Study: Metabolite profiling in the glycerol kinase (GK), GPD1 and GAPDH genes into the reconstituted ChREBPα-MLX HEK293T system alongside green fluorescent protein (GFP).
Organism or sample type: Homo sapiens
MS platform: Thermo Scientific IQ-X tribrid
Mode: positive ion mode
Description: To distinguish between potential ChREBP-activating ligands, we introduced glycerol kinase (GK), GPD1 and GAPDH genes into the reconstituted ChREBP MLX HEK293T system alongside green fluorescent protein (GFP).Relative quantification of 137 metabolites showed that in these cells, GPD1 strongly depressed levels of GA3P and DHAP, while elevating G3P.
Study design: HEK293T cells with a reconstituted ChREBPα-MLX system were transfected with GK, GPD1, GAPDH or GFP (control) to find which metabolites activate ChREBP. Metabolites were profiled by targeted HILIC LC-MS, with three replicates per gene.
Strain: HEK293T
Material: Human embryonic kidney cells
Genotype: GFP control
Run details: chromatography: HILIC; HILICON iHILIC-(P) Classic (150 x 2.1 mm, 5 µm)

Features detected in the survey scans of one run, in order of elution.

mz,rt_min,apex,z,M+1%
400.245,8.30,4.8e4,-,-
157.097,8.30,4.6e4,-,-
422.037,8.32,5.9e5,-,-
625.116,8.32,5.5e5,1,23
126.055,8.32,4.1e5,-,-
646.045,8.32,2.7e5,-,-
96.044,8.32,2.1e5,-,-
630.071,8.32,2.0e5,-,-
572.069,8.32,1.9e5,1,24
809.013,8.32,1.1e5,-,-
97.028,8.32,8.6e4,-,-
127.039,8.32,7.6e4,-,-
152.021,8.32,5.7e4,-,-
109.028,8.32,4.2e4,-,-
376.172,8.32,4.0e4,-,-
489.116,8.35,5.9e5,1,16
170.058,8.35,2.6e5,-,-
336.141,8.35,2.1e5,-,-
342.080,8.35,1.8e5,-,-
415.123,8.35,1.8e5,-,-
393.145,8.35,1.4e5,-,-
98.060,8.35,1.3e5,-,-
91.013,8.35,1.1e5,-,-
857.081,8.35,9.0e4,-,-
238.092,8.35,8.3e4,-,-
91.015,8.35,7.1e4,-,-
108.044,8.35,7.1e4,-,-
248.032,8.35,5.8e4,-,-
712.064,8.35,5.0e4,-,-
158.081,8.35,4.7e4,-,-
115.050,8.35,4.4e4,-,-
827.082,8.37,1.7e5,-,-
508.172,8.37,1.5e5,-,-
235.093,8.37,1.4e5,-,-
284.053,8.37,8.1e4,-,-
841.107,8.37,5.9e4,-,-
140.071,8.37,4.8e4,-,-
87.055,8.37,3.6e4,-,-
845.151,8.40,7.1e5,1,19
290.021,8.40,6.5e5,-,-
249.999,8.40,5.5e5,-,-
325.103,8.40,4.7e5,-,-
231.989,8.40,3.5e5,-,-
195.017,8.40,2.9e5,-,-
132.079,8.40,2.9e5,-,-
216.015,8.40,2.9e5,-,-
405.069,8.40,2.8e5,-,-
234.025,8.40,2.6e5,-,-
132.082,8.40,2.2e5,-,-
363.188,8.40,2.2e5,1,21
461.036,8.40,1.8e5,-,-
132.083,8.40,1.5e5,-,-
445.062,8.40,1.4e5,-,-
606.146,8.40,9.5e4,-,-
377.100,8.40,6.8e4,-,-
211.232,8.40,6.3e4,-,-
105.769,8.40,6.0e4,-,-
105.771,8.40,5.0e4,-,-
70.457,8.40,4.9e4,-,-
656.098,8.40,4.5e4,-,-
327.107,8.40,3.8e4,-,-
482.199,8.40,3.6e4,-,-
133.074,8.42,2.1e5,-,-
519.128,8.42,1.3e5,-,-
483.047,8.42,8.1e4,-,-
122.996,8.42,6.5e4,-,-
367.079,8.42,6.3e4,-,-
468.078,8.42,5.1e4,-,-
672.071,8.42,5.1e4,-,-
239.032,8.45,4.6e5,1,9
257.042,8.45,1.4e5,-,-
115.063,8.45,1.3e5,-,-
826.191,8.45,1.1e5,-,-
250.051,8.45,4.2e4,-,-
262.104,8.47,2.9e5,1,11
479.247,8.47,1.2e5,-,-
329.194,8.47,1.2e5,-,-
132.071,8.47,1.1e5,-,-
291.119,8.47,8.4e4,-,-
123.044,8.47,7.9e4,-,-
114.061,8.47,6.7e4,-,-
102.066,8.47,6.6e4,-,-
132.084,8.47,6.0e4,-,-
535.095,8.47,5.8e4,-,-
218.150,8.47,4.5e4,-,-
198.209,8.47,4.3e4,-,-
277.140,8.50,6.5e5,1,11
274.092,8.50,4.1e5,1,13
112.051,8.50,3.6e5,-,-
322.107,8.50,3.5e5,1,16
292.103,8.50,2.3e5,1,14
131.118,8.50,2.2e5,-,-
260.136,8.50,2.1e5,-,-
282.119,8.50,1.4e5,-,-
407.160,8.50,1.3e5,-,-
347.168,8.50,1.0e5,-,-
318.178,8.50,9.0e4,-,-
114.072,8.50,6.6e4,-,-
201.111,8.50,4.1e4,-,-
247.048,8.50,3.9e4,-,-
142.086,8.50,3.8e4,-,-
221.077,8.52,3.7e5,1,7
146.981,8.52,1.5e5,-,-
499.117,8.52,9.9e4,-,-
401.062,8.52,7.4e4,-,-
321.130,8.52,5.0e4,-,-
231.027,8.52,5.0e4,-,-
301.188,8.52,3.9e4,-,-
416.861,8.55,3.0e5,-,-
192.033,8.55,1.9e5,-,-
469.107,8.55,1.6e5,-,-
400.902,8.55,1.3e5,-,-
336.895,8.55,8.7e4,-,-
418.205,8.55,8.2e4,-,-
310.097,8.55,5.4e4,-,-
287.034,8.55,4.3e4,-,-
158.922,8.55,4.1e4,-,-
174.896,8.55,3.7e4,-,-
102.055,8.57,5.5e5,-,-
196.961,8.57,2.7e5,-,-
102.128,8.57,2.2e5,-,-
349.055,8.57,1.7e5,-,-
261.120,8.57,1.4e5,-,-
414.885,8.57,1.4e5,-,-
173.021,8.57,1.0e5,-,-
613.160,8.57,1.0e5,-,-
244.093,8.57,8.3e4,-,-
137.046,8.57,8.1e4,-,-
482.138,8.57,6.4e4,-,-
279.048,8.60,5.3e5,-,-
198.098,8.60,4.5e5,1,6
248.088,8.60,4.1e5,1,9
305.081,8.60,2.2e5,1,12
150.055,8.60,1.0e5,-,-
181.071,8.60,6.9e4,-,-
451.241,8.60,4.9e4,-,-
373.031,8.60,4.7e4,-,-
639.074,8.60,4.7e4,-,-
745.914,8.60,4.2e4,-,-
287.070,8.60,4.0e4,-,-
142.027,8.62,2.4e5,-,-
465.994,8.62,2.1e5,1,13
233.042,8.62,1.7e5,-,-
645.961,8.62,1.5e5,1,24
762.104,8.62,5.6e4,-,-
107.011,8.62,4.9e4,-,-
631.978,8.62,4.9e4,-,-
611.104,8.62,4.3e4,-,-
508.172,8.62,4.3e4,-,-
135.065,8.62,4.2e4,-,-
569.057,8.62,3.9e4,-,-
855.067,8.65,5.8e5,1,27
348.071,8.65,2.3e5,1,14
450.020,8.65,2.0e5,-,-
393.145,8.65,1.2e5,-,-
311.091,8.65,6.7e4,-,-
547.984,8.65,6.5e4,-,-
107.008,8.65,6.2e4,-,-
454.034,8.65,5.8e4,-,-
120.012,8.65,4.5e4,-,-
142.948,8.65,4.4e4,-,-
301.018,8.65,3.9e4,-,-
630.071,8.65,3.8e4,-,-
247.094,8.67,2.6e5,1,13
413.117,8.67,1.9e5,1,11
323.091,8.67,1.8e5,-,-
291.119,8.67,1.2e5,-,-
356.102,8.67,1.1e5,-,-
437.135,8.67,1.0e5,-,-
639.125,8.67,8.4e4,-,-
97.029,8.67,7.2e4,-,-
179.049,8.67,6.8e4,-,-
230.066,8.67,5.0e4,-,-
164.074,8.67,4.7e4,-,-
468.018,8.67,4.1e4,-,-
203.007,8.67,4.0e4,-,-
506.015,8.67,4.0e4,-,-
204.051,8.67,3.8e4,-,-
376.136,8.70,5.3e4,-,-
358.074,8.70,4.5e4,-,-
115.123,8.72,9.5e4,-,-
228.089,8.72,7.4e4,-,-
200.092,8.72,5.5e4,-,-
170.045,8.72,3.6e4,-,-
102.128,8.75,6.2e5,1,7
324.060,8.75,4.3e5,-,-
202.071,8.75,3.6e5,1,8
349.118,8.75,2.9e5,1,14
124.087,8.75,2.0e5,-,-
99.055,8.75,2.0e5,-,-
125.071,8.75,1.7e5,-,-
158.154,8.75,1.7e5,-,-
290.146,8.75,1.6e5,-,-
187.072,8.75,1.4e5,-,-
132.083,8.75,1.3e5,-,-
279.094,8.75,1.2e5,-,-
419.178,8.75,1.2e5,-,-
319.162,8.75,1.1e5,-,-
250.082,8.75,1.1e5,-,-
172.153,8.75,9.6e4,-,-
167.082,8.75,9.5e4,-,-
117.066,8.75,8.7e4,-,-
112.051,8.75,8.2e4,-,-
352.093,8.75,8.2e4,-,-
306.265,8.75,7.9e4,-,-
111.055,8.75,7.4e4,-,-
220.118,8.75,7.3e4,-,-
195.123,8.75,7.2e4,-,-
219.098,8.75,7.1e4,-,-
419.106,8.75,6.9e4,-,-
465.184,8.75,6.9e4,-,-
141.066,8.75,6.8e4,-,-
346.021,8.75,6.6e4,-,-
121.966,8.75,6.5e4,-,-
120.102,8.75,6.4e4,-,-
967.816,8.75,6.2e4,-,-
127.050,8.75,6.1e4,-,-
290.269,8.75,5.6e4,-,-
117.102,8.75,5.5e4,-,-
334.082,8.75,5.5e4,-,-
226.144,8.75,5.2e4,-,-
166.098,8.75,5.1e4,-,-
229.097,8.75,4.6e4,-,-
367.137,8.75,4.3e4,-,-
182.191,8.75,4.3e4,-,-
311.073,8.75,4.2e4,-,-
352.118,8.75,4.0e4,-,-
463.096,8.75,4.0e4,-,-
103.956,8.75,4.0e4,-,-
156.066,8.75,4.0e4,-,-
97.076,8.75,3.8e4,-,-
252.171,8.75,3.8e4,-,-
109.076,8.75,3.8e4,-,-
250.988,8.75,3.8e4,-,-
187.108,8.75,3.7e4,-,-
309.218,8.75,3.7e4,-,-
171.077,8.75,3.7e4,-,-
212.107,8.75,3.7e4,-,-
129.066,8.77,6.1e5,1,6
146.118,8.77,4.0e5,-,-
84.044,8.77,2.2e5,-,-
133.074,8.77,1.8e5,-,-
182.081,8.77,1.5e5,-,-
348.141,8.77,1.3e5,-,-
101.071,8.77,1.1e5,-,-
204.123,8.77,8.7e4,-,-
160.133,8.77,8.4e4,-,-
228.110,8.77,7.6e4,-,-
149.064,8.77,5.0e4,-,-
330.074,8.77,4.0e4,-,-
145.050,8.80,2.0e5,-,-
283.019,8.80,9.2e4,-,-
260.053,8.80,8.3e4,-,-
99.044,8.80,5.9e4,-,-
127.039,8.80,5.4e4,-,-
354.124,8.83,6.8e5,1,15
264.102,8.83,5.0e5,1,12
367.118,8.83,4.4e5,1,14
277.103,8.83,4.3e5,-,-
264.040,8.83,4.1e5,-,-
941.910,8.83,3.0e5,-,-
233.113,8.83,3.0e5,-,-
109.029,8.83,2.2e5,-,-
261.037,8.83,1.5e5,-,-
869.610,8.83,1.5e5,-,-
298.994,8.83,1.2e5,-,-
95.060,8.83,1.2e5,-,-
247.167,8.83,8.9e4,-,-
869.533,8.83,7.5e4,-,-
173.092,8.83,7.5e4,-,-
869.380,8.83,7.4e4,-,-
278.064,8.83,7.4e4,-,-
112.087,8.83,7.4e4,-,-
263.053,8.83,7.2e4,-,-
372.134,8.83,7.0e4,-,-
869.919,8.83,7.0e4,-,-
941.577,8.83,6.9e4,-,-
461.200,8.83,6.4e4,-,-
370.119,8.83,6.2e4,-,-
269.108,8.83,6.0e4,-,-
748.299,8.83,6.0e4,-,-
166.073,8.83,6.0e4,-,-
238.094,8.83,5.8e4,-,-
180.087,8.83,5.1e4,-,-
400.245,8.83,5.0e4,-,-
151.097,8.83,5.0e4,-,-
305.135,8.83,4.7e4,-,-
869.457,8.83,4.6e4,-,-
395.162,8.83,4.6e4,-,-
214.100,8.83,4.4e4,-,-
100.039,8.83,4.3e4,-,-
220.083,8.83,3.6e4,-,-
172.097,8.83,3.6e4,-,-
304.162,8.85,2.3e5,1,13
942.245,8.85,7.0e4,-,-
351.124,8.85,6.6e4,-,-
450.166,8.85,5.3e4,-,-
369.135,8.85,4.9e4,-,-
941.827,8.88,2.1e5,-,-
134.045,8.88,1.6e5,-,-
941.660,8.88,1.2e5,3,209
198.209,8.88,9.9e4,-,-
173.056,8.88,8.0e4,-,-
184.065,8.88,7.3e4,-,-
170.093,8.88,5.1e4,-,-
869.764,8.88,4.4e4,-,-
296.117,8.88,3.7e4,-,-
245.057,8.90,7.2e5,1,8
156.077,8.90,7.1e5,1,8
338.077,8.90,4.5e5,1,10
250.094,8.90,4.5e5,1,12
184.049,8.90,1.8e5,-,-
912.165,8.90,1.2e5,-,-
468.122,8.90,9.3e4,-,-
394.092,8.90,4.7e4,-,-
99.785,8.90,4.2e4,-,-
264.090,8.90,3.8e4,-,-
178.053,8.93,5.3e5,1,6
224.074,8.93,4.0e5,-,-
88.022,8.93,3.7e5,-,-
102.055,8.93,3.5e5,-,-
176.038,8.93,2.6e5,-,-
561.198,8.93,2.3e5,1,21
941.744,8.93,1.6e5,3,137
942.161,8.93,1.5e5,-,-
445.143,8.93,1.3e5,-,-
177.069,8.93,1.2e5,-,-
221.059,8.93,1.1e5,-,-
451.168,8.93,9.3e4,-,-
129.048,8.93,8.6e4,-,-
278.995,8.93,8.4e4,-,-
239.070,8.93,8.2e4,-,-
158.027,8.93,7.2e4,-,-
136.043,8.93,7.2e4,-,-
173.038,8.93,5.4e4,-,-
218.125,8.93,4.9e4,-,-
163.054,8.93,4.8e4,-,-
280.990,8.93,4.1e4,-,-
191.049,8.93,3.8e4,-,-
175.054,8.95,4.5e5,1,7
276.156,8.95,2.8e5,-,-
250.051,8.95,1.9e5,-,-
262.140,8.95,1.5e5,-,-
185.116,8.95,7.7e4,-,-
360.141,8.95,6.9e4,-,-
204.135,8.95,6.8e4,-,-
88.039,8.95,5.9e4,-,-
110.071,8.95,5.8e4,-,-
194.049,8.95,5.4e4,-,-
193.064,8.95,5.3e4,-,-
447.068,8.95,5.0e4,-,-
161.027,8.95,4.7e4,-,-
320.681,8.95,4.6e4,-,-
148.043,8.95,4.1e4,-,-
434.163,8.95,4.0e4,-,-
310.114,8.98,3.6e5,-,-
232.141,8.98,1.9e5,-,-
272.053,8.98,1.8e5,-,-
174.076,8.98,5.5e4,-,-
243.074,9.01,7.2e5,1,7
789.131,9.01,2.7e5,1,27
146.118,9.01,2.3e5,-,-
492.009,9.01,2.2e5,-,-
243.027,9.01,2.2e5,-,-
261.038,9.01,1.2e5,-,-
219.006,9.01,9.1e4,-,-
237.016,9.01,8.6e4,-,-
365.113,9.01,6.5e4,-,-
273.055,9.01,6.3e4,-,-
132.082,9.01,5.7e4,-,-
513.978,9.01,5.6e4,-,-
171.006,9.01,4.1e4,-,-
262.051,9.03,3.6e5,-,-
291.065,9.03,4.7e4,-,-
74.097,9.06,5.5e5,1,4
567.063,9.06,1.3e5,-,-
97.029,9.06,1.3e5,-,-
809.012,9.06,1.2e5,-,-
589.045,9.06,9.2e4,-,-
348.141,9.06,8.1e4,-,-
307.033,9.06,6.7e4,-,-
132.071,9.06,5.6e4,-,-
422.037,9.09,6.1e5,1,10
134.045,9.09,1.7e5,-,-
605.019,9.09,1.3e5,1,19
323.091,9.09,6.9e4,-,-
274.972,9.09,5.2e4,-,-
292.983,9.09,4.3e4,-,-
271.183,9.09,3.8e4,-,-
436.151,9.09,3.6e4,-,-
273.037,9.11,3.2e5,1,9
277.104,9.11,2.5e5,-,-
177.051,9.11,1.8e5,-,-
291.119,9.11,1.6e5,-,-
500.024,9.11,1.6e5,-,-
228.089,9.11,1.1e5,-,-
291.048,9.11,5.2e4,-,-
482.997,9.14,1.7e5,-,-
504.967,9.14,1.1e5,-,-
236.164,9.14,4.7e4,-,-
